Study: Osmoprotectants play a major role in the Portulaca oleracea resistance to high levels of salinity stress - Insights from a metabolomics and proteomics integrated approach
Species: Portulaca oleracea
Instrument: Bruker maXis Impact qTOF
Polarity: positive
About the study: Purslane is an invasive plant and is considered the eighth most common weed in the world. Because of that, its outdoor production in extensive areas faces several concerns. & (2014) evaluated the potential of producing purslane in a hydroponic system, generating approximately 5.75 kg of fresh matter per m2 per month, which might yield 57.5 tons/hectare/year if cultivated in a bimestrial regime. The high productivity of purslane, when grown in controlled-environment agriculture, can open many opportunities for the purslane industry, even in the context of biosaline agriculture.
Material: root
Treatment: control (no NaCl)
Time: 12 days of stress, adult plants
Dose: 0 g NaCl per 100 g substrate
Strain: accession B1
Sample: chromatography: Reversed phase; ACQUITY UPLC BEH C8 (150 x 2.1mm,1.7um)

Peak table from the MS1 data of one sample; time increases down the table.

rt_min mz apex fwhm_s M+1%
2.74 143.0 1.3e3 2 -
2.78 243.0 1.7e3 10 -
2.83 149.0 1.7e3 3 -
2.86 142.0 1.9e3 19 -
2.92 203.0 1.9e3 6 -
2.94 142.0 1.8e3 6 -
2.96 334.1 2.3e3 9 -
2.97 210.1 1.7e3 4 -
3.05 119.1 1.7e3 20 -
3.10 149.0 1.8e3 16 -
3.20 342.2 2.1e3 9 -
3.20 149.0 1.7e3 3 -
3.21 119.1 1.4e3 5 -
3.25 142.0 1.8e3 45 -
3.26 149.0 1.4e3 7 -
3.30 119.1 1.4e3 5 -
3.35 203.0 1.3e3 3 -
3.40 119.1 1.3e3 3 -
3.41 181.1 1.8e3 12 -
3.52 119.1 1.7e3 18 -
3.61 86.1 1.9e3 4 -
3.77 218.0 1.1e3 3 -
3.77 149.0 1.9e3 40 -
3.83 342.2 1.8e3 10 -
3.85 180.1 1.3e3 3 -
3.86 159.0 1.3e3 4 -
3.86 142.0 1.6e3 5 -
3.91 119.1 1.6e3 16 -
3.91 151.1 1.5e3 5 -
3.91 180.1 2.0e3 2 -
3.91 225.1 1.2e3 3 -
4.21 203.0 1.3e3 5 -
4.26 142.0 1.5e3 3 -
4.35 119.1 1.5e3 3 -
4.35 142.0 1.4e3 7 -
4.43 119.1 1.5e3 2 -
4.44 203.0 1.3e3 6 -
4.54 166.1 1.9e3 7 -
4.58 164.1 1.6e3 8 -
4.58 203.0 1.3e3 4 -
4.63 142.0 1.5e3 5 -
4.66 119.1 1.6e3 10 -
4.76 165.1 1.4e3 3 -
4.83 102.1 1.5e3 3 -
4.83 142.0 1.4e3 7 -
4.91 102.1 2.4e3 6 -
4.92 164.1 1.4e3 6 -
4.94 344.1 2.3e3 16 -
4.96 142.0 1.1e3 2 -
5.03 119.1 1.6e3 8 -
5.07 142.0 1.3e3 5 -
5.12 119.1 1.5e3 8 -
5.28 268.1 1.7e3 2 -
5.28 164.1 1.7e3 15 -
5.30 119.1 1.5e3 12 -
5.33 195.1 1.5e3 10 -
5.35 149.0 2.0e3 92 -
5.38 164.1 1.8e3 4 -
5.40 178.1 1.9e3 4 -
5.42 87.0 1.1e3 3 -
5.53 102.1 1.5e3 6 -
5.54 225.1 1.7e3 24 -
5.57 119.1 1.8e3 12 -
5.63 102.1 1.5e3 14 -
5.70 87.0 1.6e3 2 -
5.74 252.2 2.4e3 10 -
5.76 87.0 1.4e3 2 -
5.83 316.1 2.3e3 6 -
5.91 166.1 1.5e3 3 -
5.95 222.1 1.7e3 19 -
5.95 149.0 2.1e3 25 -
5.99 225.1 1.4e3 10 -
6.02 314.1 1.7e3 2 -
6.06 119.1 1.4e3 4 -
6.07 87.0 1.5e3 6 -
6.08 198.1 2.2e3 4 -
6.08 365.1 1.8e3 5 -
6.10 208.1 1.9e3 8 -
6.13 218.0 1.6e3 4 -
6.14 149.0 1.7e3 11 -
6.16 334.1 1.9e3 10 -
6.17 119.1 2.0e3 2 -
6.20 326.2 1.6e3 3 -
6.31 105.0 1.2e3 2 -
6.35 105.0 1.1e3 3 -
6.39 87.0 1.6e3 7 -
6.46 225.1 1.5e3 9 -
6.48 371.0 1.6e3 4 -
6.49 687.2 2.1e3 7 -
6.49 168.1 1.6e3 2 -
6.52 119.1 1.7e3 3 -
6.54 1002.3 2.4e3 3 67
6.54 332.1 2.0e3 3 -
6.54 221.1 1.6e3 3 -
6.55 179.1 1.8e3 3 -
6.55 656.2 1.5e3 3 -
6.56 340.1 1.8e3 5 -
6.56 145.0 1.6e3 7 -
6.56 316.1 2.1e3 4 -
6.59 87.0 1.7e3 6 -
